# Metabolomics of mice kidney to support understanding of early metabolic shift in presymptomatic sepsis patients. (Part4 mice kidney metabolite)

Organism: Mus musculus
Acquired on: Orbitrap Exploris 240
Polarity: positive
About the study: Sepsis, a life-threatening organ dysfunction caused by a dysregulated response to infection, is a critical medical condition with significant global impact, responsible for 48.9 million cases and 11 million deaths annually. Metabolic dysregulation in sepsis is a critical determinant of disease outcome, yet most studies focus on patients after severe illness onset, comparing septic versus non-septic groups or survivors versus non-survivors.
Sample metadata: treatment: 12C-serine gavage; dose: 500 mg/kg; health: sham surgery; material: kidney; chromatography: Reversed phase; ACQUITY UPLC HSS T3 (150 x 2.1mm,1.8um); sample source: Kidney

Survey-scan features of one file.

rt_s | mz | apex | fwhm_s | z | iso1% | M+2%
340 | 241.068 | 2.0e5 | 5 | - | - | -
340 | 320.182 | 1.8e5 | 3 | - | - | -
340 | 471.510 | 1.6e5 | 3 | - | - | -
340 | 471.259 | 1.6e5 | 3 | - | - | -
340 | 89.060 | 9.3e5 | 4 | 1 | 4 | -
340 | 133.086 | 8.4e5 | 3 | - | - | -
340 | 217.105 | 4.8e5 | 3 | - | - | -
340 | 286.176 | 4.3e5 | 3 | - | - | -
340 | 177.112 | 3.5e5 | 3 | - | - | -
340 | 319.140 | 3.2e5 | 3 | - | - | -
340 | 303.132 | 3.0e5 | 3 | - | - | -
340 | 331.234 | 2.6e5 | 3 | - | - | -
340 | 107.070 | 2.4e5 | 5 | - | - | -
340 | 332.171 | 2.2e5 | 3 | - | - | -
341 | 549.781 | 5.2e5 | 3 | 2 | 61 | -
341 | 287.160 | 2.6e5 | 3 | - | - | -
341 | 401.287 | 2.4e5 | 3 | - | - | -
341 | 334.186 | 2.2e5 | 3 | - | - | -
341 | 449.790 | 2.2e5 | 3 | 2 | 54 | -
341 | 529.310 | 2.1e5 | 3 | - | - | -
341 | 201.123 | 2.0e5 | 3 | - | - | -
341 | 274.176 | 1.8e5 | 3 | - | - | -
341 | 504.273 | 1.6e5 | 2 | - | - | -
341 | 652.844 | 1.6e5 | 3 | - | - | -
342 | 375.729 | 1.4e6 | 3 | 2 | 40 | -
342 | 377.146 | 1.3e6 | 3 | 1 | 18 | -
342 | 137.046 | 5.4e5 | 3 | - | - | -
342 | 241.116 | 5.1e5 | 3 | - | - | -
342 | 324.156 | 5.0e5 | 3 | - | - | -
342 | 251.077 | 4.7e5 | 3 | - | - | -
342 | 189.123 | 4.0e5 | 3 | - | - | -
342 | 292.133 | 3.4e5 | 3 | - | - | -
342 | 399.185 | 3.4e5 | 3 | - | - | -
342 | 273.127 | 3.2e5 | 3 | - | - | -
342 | 132.102 | 3.2e5 | 8 | - | - | -
342 | 273.060 | 2.9e5 | 3 | - | - | -
342 | 241.215 | 2.8e5 | 3 | - | - | -
342 | 389.251 | 2.8e5 | 3 | - | - | -
342 | 377.203 | 2.7e5 | 3 | - | - | -
342 | 346.137 | 2.3e5 | 3 | - | - | -
342 | 173.128 | 2.2e5 | 3 | - | - | -
342 | 399.253 | 1.8e5 | 3 | - | - | -
342 | 143.118 | 1.6e5 | 3 | - | - | -
343 | 160.097 | 5.1e5 | 3 | - | - | -
343 | 480.714 | 3.2e5 | 3 | 2 | 54 | -
343 | 345.250 | 2.5e5 | 6 | - | - | -
343 | 437.250 | 2.5e5 | 2 | - | - | -
343 | 494.747 | 2.3e5 | 3 | - | - | -
343 | 513.303 | 2.2e5 | 3 | - | - | -
343 | 142.086 | 1.9e5 | 3 | - | - | -
343 | 347.680 | 1.9e5 | 3 | - | - | -
343 | 334.197 | 2.1e5 | 3 | - | - | -
343 | 407.193 | 1.9e5 | 3 | - | - | -
343 | 616.322 | 1.9e5 | 3 | 3 | 124 | -
344 | 286.182 | 1.8e6 | 3 | 2 | 29 | -
344 | 306.197 | 8.3e5 | 3 | 2 | 28 | -
344 | 233.150 | 5.4e5 | 3 | - | - | -
344 | 571.357 | 3.4e5 | 3 | - | - | -
344 | 604.219 | 2.5e5 | 3 | - | - | -
344 | 379.234 | 2.2e5 | 3 | - | - | -
344 | 546.793 | 2.0e5 | 3 | 2 | 59 | -
345 | 371.265 | 1.1e6 | 3 | 1 | 19 | -
345 | 225.121 | 7.9e5 | 3 | - | - | -
345 | 72.081 | 7.2e5 | 3 | - | - | -
345 | 186.136 | 5.5e5 | 3 | 2 | 22 | -
345 | 229.118 | 4.5e5 | 3 | - | - | -
345 | 268.127 | 3.9e5 | 3 | - | - | -
345 | 104.071 | 3.1e5 | 3 | - | - | -
345 | 421.255 | 2.5e5 | 3 | - | - | -
345 | 315.109 | 2.0e5 | 3 | - | - | -
345 | 275.160 | 2.0e5 | 3 | - | - | -
345 | 228.134 | 1.8e5 | 3 | - | - | -
345 | 373.281 | 7.7e5 | 4 | 1 | 17 | -
345 | 256.850 | 5.1e5 | 3 | 3 | 56 | -
345 | 380.193 | 3.3e5 | 3 | - | - | -
345 | 585.809 | 2.1e5 | 3 | 2 | 64 | -
345 | 413.607 | 1.8e5 | 3 | 3 | 67 | -
345 | 714.488 | 1.8e5 | 3 | - | - | -
345 | 283.175 | 1.7e5 | 3 | - | - | -
345 | 442.266 | 1.7e5 | 3 | - | - | -
346 | 505.256 | 4.3e5 | 3 | 2 | 61 | -
346 | 74.096 | 3.6e5 | 88 | - | - | -
346 | 494.766 | 3.5e5 | 3 | - | - | -
346 | 311.700 | 3.2e5 | 3 | - | - | -
346 | 300.202 | 3.1e5 | 3 | - | - | -
346 | 298.129 | 2.6e5 | 3 | - | - | -
346 | 558.325 | 2.4e5 | 3 | - | - | -
346 | 589.354 | 1.8e5 | 3 | 3 | 102 | -
347 | 281.150 | 8.5e5 | 3 | 1 | 19 | 19
347 | 430.230 | 5.9e5 | 3 | 2 | 39 | -
347 | 504.282 | 3.3e5 | 4 | 1 | 27 | -
347 | 664.786 | 3.0e5 | 4 | 2 | 68 | -
347 | 541.303 | 2.4e5 | 3 | - | - | -
347 | 359.229 | 1.8e5 | 3 | - | - | -
347 | 474.258 | 1.6e5 | 3 | - | - | -
347 | 261.145 | 1.1e6 | 3 | 1 | 12 | -
347 | 595.325 | 6.6e5 | 3 | 2 | 61 | -
347 | 401.287 | 5.4e5 | 3 | - | - | -
347 | 279.134 | 5.3e5 | 4 | 1 | 20 | -
347 | 350.153 | 3.8e5 | 3 | - | - | -
347 | 412.711 | 2.8e5 | 3 | - | - | -
347 | 302.160 | 2.2e5 | 3 | - | - | -
347 | 292.130 | 1.6e5 | 3 | - | - | -
348 | 282.143 | 1.4e6 | 3 | 1 | 11 | -
348 | 258.074 | 1.1e6 | 3 | 1 | 11 | -
348 | 184.097 | 9.4e5 | 3 | - | - | -
348 | 493.148 | 4.5e5 | 3 | - | - | -
348 | 269.159 | 4.4e5 | 5 | - | - | -
348 | 395.192 | 4.0e5 | 3 | - | - | -
348 | 423.224 | 3.8e5 | 3 | 1 | 31 | -
348 | 290.171 | 3.8e5 | 3 | - | - | -
348 | 221.115 | 3.7e5 | 3 | - | - | -
348 | 121.028 | 3.1e5 | 3 | - | - | -
348 | 598.307 | 3.0e5 | 3 | - | - | -
348 | 395.229 | 2.9e5 | 3 | - | - | -
348 | 444.246 | 2.8e5 | 3 | - | - | -
348 | 312.153 | 2.4e5 | 3 | - | - | -
348 | 246.114 | 2.3e5 | 3 | - | - | -
348 | 629.670 | 2.3e5 | 3 | 3 | 92 | -
348 | 422.246 | 2.1e5 | 3 | 3 | 63 | -
348 | 538.783 | 2.1e5 | 3 | - | - | -
348 | 116.034 | 1.9e5 | 3 | - | - | -
348 | 393.225 | 1.8e5 | 4 | - | - | -
348 | 372.722 | 1.6e5 | 3 | - | - | -
349 | 240.079 | 7.9e5 | 3 | - | - | -
349 | 449.783 | 6.9e5 | 3 | 2 | 50 | -
349 | 80.049 | 5.6e5 | 102 | 1 | 8 | -
349 | 516.755 | 5.0e5 | 3 | 2 | 34 | -
349 | 554.625 | 3.3e5 | 3 | 3 | 87 | -
349 | 312.130 | 3.3e5 | 3 | - | - | -
349 | 300.191 | 2.7e5 | 3 | - | - | -
349 | 309.156 | 2.6e5 | 2 | - | - | -
349 | 450.767 | 2.5e5 | 3 | 2 | 32 | -
349 | 417.174 | 2.4e5 | 3 | - | - | -
349 | 721.866 | 2.3e5 | 2 | 2 | 58 | -
349 | 591.300 | 2.2e5 | 3 | 2 | 70 | -
349 | 479.783 | 1.8e5 | 2 | 2 | 72 | -
349 | 352.150 | 1.6e5 | 3 | - | - | -
349 | 249.127 | 1.8e6 | 3 | 1 | 11 | -
349 | 384.115 | 1.5e6 | 3 | 1 | 16 | -
349 | 179.070 | 1.3e6 | 3 | - | - | -
349 | 517.276 | 8.3e5 | 3 | 2 | 64 | -
349 | 579.344 | 4.2e5 | 3 | 2 | 60 | -
349 | 136.076 | 3.9e5 | 3 | - | - | -
349 | 137.060 | 2.7e5 | 2 | - | - | -
349 | 640.871 | 2.5e5 | 3 | - | - | -
349 | 104.053 | 1.8e5 | 3 | - | - | -
350 | 265.122 | 1.5e6 | 3 | 1 | 11 | -
350 | 221.170 | 8.1e5 | 2 | 2 | 23 | -
350 | 218.079 | 3.1e5 | 3 | - | - | -
350 | 427.583 | 2.9e5 | 3 | 3 | 62 | -
350 | 193.138 | 2.7e5 | 3 | - | - | -
350 | 234.177 | 2.7e5 | 3 | - | - | -
350 | 288.192 | 2.3e5 | 5 | - | - | -
350 | 404.193 | 2.2e5 | 3 | - | - | -
350 | 467.348 | 2.2e5 | 3 | - | - | -
350 | 517.310 | 1.9e5 | 3 | - | - | -
350 | 287.104 | 1.7e5 | 3 | - | - | -
350 | 526.262 | 1.6e5 | 3 | - | - | -
351 | 189.123 | 1.7e6 | 3 | 1 | 8 | -
351 | 360.213 | 6.0e5 | 3 | - | - | -
351 | 143.118 | 4.4e5 | 3 | - | - | -
351 | 366.219 | 3.9e5 | 3 | 2 | 38 | -
351 | 476.266 | 3.2e5 | 3 | - | - | -
351 | 254.094 | 2.3e5 | 3 | - | - | -
351 | 206.139 | 2.3e5 | 5 | - | - | -
351 | 555.277 | 1.6e5 | 3 | - | - | -
351 | 683.991 | 1.6e5 | 3 | - | - | -
351 | 223.108 | 1.5e6 | 3 | - | - | -
351 | 247.129 | 5.6e5 | 3 | - | - | -
351 | 354.195 | 4.1e5 | 3 | - | - | -
351 | 373.281 | 3.9e5 | 3 | - | - | -
351 | 501.315 | 3.5e5 | 3 | - | - | -
351 | 523.257 | 3.1e5 | 2 | 2 | 42 | -
351 | 373.256 | 3.0e5 | 5 | - | - | -
351 | 572.259 | 2.9e5 | 3 | 2 | 57 | -
351 | 300.155 | 2.8e5 | 3 | - | - | -
351 | 559.284 | 2.6e5 | 3 | 1 | 44 | -
351 | 361.207 | 2.5e5 | 3 | - | - | -
351 | 104.071 | 2.3e5 | 5 | - | - | -
351 | 659.373 | 2.0e5 | 3 | - | - | -
351 | 581.265 | 1.9e5 | 3 | - | - | -
352 | 225.121 | 1.7e6 | 3 | 1 | 10 | -
352 | 299.190 | 1.5e6 | 3 | 2 | 25 | -
352 | 157.133 | 7.0e5 | 3 | - | - | -
352 | 607.331 | 3.8e5 | 3 | 2 | 77 | -
352 | 185.128 | 3.8e5 | 3 | - | - | -
352 | 458.309 | 3.4e5 | 3 | 1 | 25 | -
352 | 274.176 | 3.4e5 | 3 | - | - | -
352 | 303.064 | 2.0e5 | 3 | - | - | -
352 | 429.555 | 1.9e5 | 3 | 3 | 104 | -
352 | 373.244 | 1.8e5 | 3 | - | - | -
352 | 416.287 | 1.7e5 | 3 | - | - | -
352 | 296.158 | 1.6e5 | 3 | - | - | -
353 | 87.044 | 5.3e5 | 3 | - | - | -
353 | 423.236 | 3.3e5 | 3 | - | - | -
353 | 398.572 | 2.9e5 | 3 | - | - | -
353 | 101.023 | 2.5e5 | 3 | - | - | -
353 | 133.049 | 2.4e5 | 3 | - | - | -
353 | 401.287 | 2.2e5 | 5 | - | - | -
353 | 155.031 | 2.1e5 | 3 | - | - | -
353 | 729.762 | 1.7e5 | 3 | - | - | -
353 | 300.217 | 8.3e5 | 3 | 1 | 17 | -
353 | 290.171 | 7.6e5 | 3 | - | - | -
353 | 312.153 | 6.6e5 | 3 | - | - | -
353 | 502.299 | 5.0e5 | 3 | - | - | -
353 | 599.831 | 2.6e5 | 3 | 2 | 60 | -
353 | 389.240 | 1.9e5 | 3 | - | - | -
353 | 511.280 | 1.7e5 | 3 | - | - | -
353 | 187.144 | 1.6e5 | 3 | - | - | -
353 | 659.823 | 1.6e5 | 5 | 2 | 70 | -
354 | 522.304 | 1.2e6 | 3 | 1 | 26 | -
354 | 255.132 | 1.0e6 | 4 | 1 | 10 | -
354 | 256.850 | 8.6e5 | 3 | 3 | 41 | -
354 | 215.139 | 8.3e5 | 3 | 1 | 11 | -
354 | 359.229 | 4.6e5 | 3 | - | - | -
354 | 304.187 | 4.2e5 | 5 | - | - | -
354 | 692.373 | 4.2e5 | 3 | 1 | 36 | -
354 | 326.169 | 3.7e5 | 4 | - | - | -
354 | 261.655 | 3.1e5 | 3 | - | - | -
354 | 306.145 | 2.4e5 | 3 | - | - | -
354 | 499.759 | 1.8e5 | 2 | - | - | -
355 | 331.198 | 7.3e5 | 3 | - | - | -
355 | 269.160 | 3.7e5 | 3 | - | - | -
355 | 333.192 | 3.6e5 | 3 | 1 | 21 | -
355 | 369.175 | 3.1e5 | 3 | - | - | -
355 | 353.180 | 3.0e5 | 3 | - | - | -
355 | 281.099 | 2.8e5 | 3 | - | - | -
355 | 563.286 | 2.8e5 | 3 | 2 | 56 | -
355 | 393.213 | 2.2e5 | 3 | - | - | -
355 | 86.096 | 1.7e6 | 3 | - | - | -
355 | 407.185 | 1.3e6 | 3 | 1 | 20 | -
355 | 253.128 | 7.8e5 | 3 | - | - | -
355 | 679.347 | 5.4e5 | 3 | 2 | 74 | -
355 | 453.234 | 5.3e5 | 3 | 3 | 84 | -
355 | 663.352 | 3.6e5 | 3 | 3 | 97 | -
355 | 501.754 | 2.7e5 | 3 | - | - | -
355 | 254.094 | 2.3e5 | 3 | - | - | -
355 | 270.155 | 1.9e5 | 3 | - | - | -
355 | 314.716 | 1.8e5 | 3 | - | - | -
356 | 350.171 | 6.4e5 | 3 | - | - | -
356 | 499.254 | 5.9e5 | 5 | 1 | 22 | -
356 | 509.955 | 5.4e5 | 3 | 3 | 82 | -
356 | 276.181 | 5.2e5 | 3 | - | - | -
356 | 393.727 | 5.1e5 | 3 | 2 | 40 | -
356 | 589.109 | 4.3e5 | 3 | 2 | 37 | -
356 | 242.666 | 4.0e5 | 2 | - | - | -
356 | 588.858 | 3.5e5 | 3 | 2 | 79 | -
356 | 451.259 | 3.1e5 | 3 | 2 | 46 | -
356 | 308.197 | 2.4e5 | 3 | - | - | -
356 | 258.170 | 2.3e5 | 3 | - | - | -
356 | 85.065 | 2.1e5 | 3 | - | - | -
356 | 414.235 | 1.6e5 | 4 | - | - | -
357 | 784.808 | 5.2e5 | 3 | 3 | 114 | -
357 | 268.184 | 4.7e5 | 3 | - | - | -
357 | 659.852 | 4.4e5 | 3 | 2 | 70 | -
357 | 347.193 | 3.5e5 | 5 | - | - | -
357 | 159.102 | 3.1e5 | 3 | - | - | -
357 | 376.187 | 2.1e5 | 3 | - | - | -
357 | 345.145 | 2.0e5 | 3 | - | - | -
357 | 451.230 | 1.7e5 | 3 | - | - | -
357 | 344.211 | 1.7e6 | 3 | 2 | 35 | -
357 | 118.086 | 8.9e5 | 55 | - | - | -
357 | 253.152 | 7.8e5 | 3 | - | - | -
357 | 386.213 | 5.5e5 | 3 | - | - | -
357 | 393.266 | 5.3e5 | 3 | 2 | 45 | -
357 | 278.117 | 4.4e5 | 3 | - | - | -
357 | 552.969 | 4.3e5 | 3 | 3 | 78 | -
357 | 313.122 | 3.9e5 | 4 | - | - | -
357 | 428.287 | 3.4e5 | 3 | - | - | -
357 | 474.754 | 2.7e5 | 3 | - | - | -
357 | 394.745 | 2.3e5 | 3 | - | - | -
357 | 300.099 | 2.3e5 | 3 | - | - | -
357 | 388.219 | 2.0e5 | 3 | 1 | 24 | -
357 | 237.123 | 2.0e5 | 3 | - | - | -
358 | 288.192 | 8.4e5 | 3 | - | - | -
358 | 344.227 | 3.2e5 | 3 | - | - | -
358 | 310.174 | 2.9e5 | 3 | - | - | -
358 | 199.144 | 2.4e5 | 3 | - | - | -
358 | 842.461 | 1.7e5 | 3 | - | - | -
359 | 361.198 | 7.9e5 | 3 | 1 | 21 | -
359 | 336.203 | 7.8e5 | 3 | - | - | -
359 | 293.190 | 6.7e5 | 3 | 2 | 30 | -
359 | 246.145 | 4.5e5 | 2 | - | - | -
359 | 406.243 | 4.3e5 | 3 | 2 | 40 | -
359 | 680.293 | 3.6e5 | 3 | - | - | -
359 | 331.198 | 3.0e5 | 3 | - | - | -
359 | 831.421 | 3.0e5 | 3 | 1 | 36 | -
359 | 460.277 | 2.9e5 | 3 | - | - | -
359 | 351.693 | 2.5e5 | 3 | 2 | 41 | -
359 | 709.856 | 2.2e5 | 3 | 2 | 78 | -
359 | 353.180 | 2.2e5 | 3 | - | - | -
359 | 468.296 | 1.8e5 | 3 | - | - | -
359 | 422.215 | 1.7e5 | 2 | - | - | -
359 | 165.112 | 1.7e5 | 3 | - | - | -
359 | 874.471 | 1.7e5 | 3 | - | - | -
359 | 643.360 | 1.1e6 | 3 | 2 | 75 | -
359 | 429.243 | 8.6e5 | 3 | 3 | 69 | -
359 | 335.188 | 7.6e5 | 3 | - | - | -
359 | 722.053 | 5.3e5 | 2 | 3 | 104 | -
359 | 542.042 | 4.8e5 | 3 | 2 | 43 | -
359 | 541.792 | 4.8e5 | 3 | 2 | 75 | -
359 | 283.126 | 3.8e5 | 3 | - | - | -
359 | 473.573 | 3.1e5 | 4 | 3 | 81 | -
359 | 601.335 | 2.3e5 | 3 | 1 | 37 | -
359 | 610.320 | 2.0e5 | 3 | - | - | -
359 | 488.320 | 2.0e5 | 2 | - | - | -
359 | 443.790 | 1.8e5 | 3 | - | - | -
359 | 444.293 | 1.7e5 | 3 | - | - | -
359 | 290.171 | 1.7e5 | 2 | - | - | -
359 | 183.149 | 1.6e5 | 3 | - | - | -
359 | 197.128 | 1.6e5 | 3 | - | - | -
360 | 254.094 | 1.7e6 | 3 | 1 | 16 | 29
360 | 462.238 | 1.1e6 | 3 | 1 | 22 | -
360 | 256.175 | 8.4e5 | 3 | - | - | -
360 | 255.132 | 6.9e5 | 3 | - | - | -
360 | 658.341 | 6.4e5 | 3 | 3 | 102 | -
360 | 133.086 | 5.8e5 | 3 | - | - | -
360 | 574.309 | 3.2e5 | 3 | - | - | -
360 | 580.955 | 2.8e5 | 3 | - | - | -
360 | 332.218 | 2.3e5 | 3 | - | - | -
360 | 215.139 | 2.3e5 | 3 | - | - | -
360 | 177.112 | 1.9e5 | 3 | - | - | -
361 | 364.755 | 6.7e5 | 3 | - | - | -
361 | 274.213 | 6.5e5 | 3 | - | - | -
361 | 359.229 | 5.1e5 | 3 | - | - | -
361 | 661.878 | 4.5e5 | 3 | 2 | 69 | -
361 | 446.243 | 4.2e5 | 3 | 2 | 60 | -
361 | 251.106 | 4.2e5 | 3 | - | - | -
361 | 651.013 | 4.1e5 | 3 | 3 | 101 | -
361 | 476.624 | 3.5e5 | 3 | 3 | 74 | -
361 | 381.211 | 3.1e5 | 3 | - | - | -
361 | 441.587 | 1.9e5 | 3 | - | - | -
361 | 219.134 | 8.7e5 | 3 | - | - | -
361 | 267.134 | 8.0e5 | 3 | - | - | -
361 | 538.810 | 6.7e5 | 3 | 2 | 56 | -
361 | 317.179 | 6.4e5 | 3 | 3 | 48 | -
361 | 304.187 | 3.3e5 | 8 | - | - | -
361 | 326.169 | 2.8e5 | 4 | - | - | -
361 | 229.118 | 2.7e5 | 3 | - | - | -
361 | 575.298 | 2.7e5 | 3 | - | - | -
361 | 719.048 | 2.3e5 | 3 | 3 | 124 | -
361 | 201.123 | 2.3e5 | 3 | - | - | -
361 | 269.111 | 2.2e5 | 3 | - | - | -
361 | 486.254 | 2.1e5 | 3 | 2 | 41 | -
361 | 401.287 | 1.8e5 | 4 | - | - | -
361 | 375.767 | 1.7e5 | 2 | - | - | -
362 | 302.207 | 6.6e5 | 3 | - | - | -
362 | 677.012 | 4.4e5 | 3 | 3 | 115 | -
362 | 581.870 | 4.0e5 | 3 | 2 | 58 | -
362 | 351.243 | 3.5e5 | 3 | 3 | 71 | -
362 | 526.362 | 3.4e5 | 3 | 2 | 65 | -
362 | 457.906 | 2.7e5 | 3 | - | - | -
362 | 455.741 | 2.4e5 | 3 | - | - | -
362 | 213.160 | 2.2e5 | 4 | - | - | -
362 | 171.113 | 2.2e5 | 3 | - | - | -
362 | 505.259 | 2.0e5 | 3 | 3 | 91 | -
362 | 757.384 | 2.0e5 | 3 | 2 | 70 | -
362 | 496.275 | 1.6e5 | 3 | - | - | -
363 | 274.176 | 1.8e6 | 3 | 1 | 11 | -
363 | 373.245 | 9.2e5 | 3 | 1 | 19 | -
363 | 296.158 | 4.4e5 | 3 | - | - | -
363 | 636.892 | 3.9e5 | 3 | - | - | -
363 | 424.930 | 2.5e5 | 3 | - | - | -
363 | 508.727 | 2.2e5 | 3 | - | - | -
363 | 526.827 | 2.2e5 | 3 | - | - | -
363 | 434.249 | 2.1e5 | 3 | - | - | -
363 | 728.431 | 1.7e5 | 3 | - | - | -
363 | 421.219 | 9.0e5 | 3 | 2 | 39 | -
363 | 451.267 | 7.2e5 | 3 | - | - | -
363 | 292.133 | 5.2e5 | 3 | - | - | -
363 | 458.222 | 4.4e5 | 3 | 2 | 43 | -
363 | 553.299 | 3.9e5 | 3 | 2 | 65 | -
363 | 313.186 | 3.7e5 | 4 | - | - | -
363 | 257.093 | 3.2e5 | 3 | - | - | -
363 | 437.187 | 3.2e5 | 3 | - | - | -
363 | 398.738 | 2.6e5 | 3 | - | - | -
363 | 306.179 | 2.4e5 | 4 | - | - | -
363 | 388.232 | 2.3e5 | 3 | - | - | -
363 | 454.930 | 2.3e5 | 3 | - | - | -
364 | 617.554 | 8.9e5 | 3 | - | - | -
364 | 260.160 | 7.5e5 | 3 | - | - | -
364 | 617.303 | 6.8e5 | 3 | 2 | 102 | -
364 | 453.258 | 5.1e5 | 3 | - | - | -
364 | 456.767 | 4.6e5 | 3 | 2 | 52 | -
364 | 597.763 | 4.5e5 | 3 | 2 | 57 | -
364 | 242.150 | 3.5e5 | 3 | - | - | -
364 | 275.100 | 3.4e5 | 3 | - | - | -
364 | 116.071 | 3.3e5 | 26 | - | - | -
364 | 503.288 | 3.2e5 | 3 | - | - | -
364 | 317.147 | 3.2e5 | 3 | 1 | 28 | -
364 | 643.342 | 2.7e5 | 3 | - | - | -
364 | 819.448 | 2.5e5 | 3 | - | - | -
364 | 771.155 | 2.0e5 | 3 | - | - | -
365 | 606.877 | 1.5e6 | 3 | 2 | 64 | -
365 | 244.154 | 9.5e5 | 3 | - | - | -
365 | 803.728 | 7.5e5 | 3 | 3 | 104 | -
365 | 404.921 | 4.4e5 | 3 | 3 | 72 | -
365 | 536.828 | 4.3e5 | 3 | - | - | -
365 | 469.278 | 4.0e5 | 3 | - | - | -
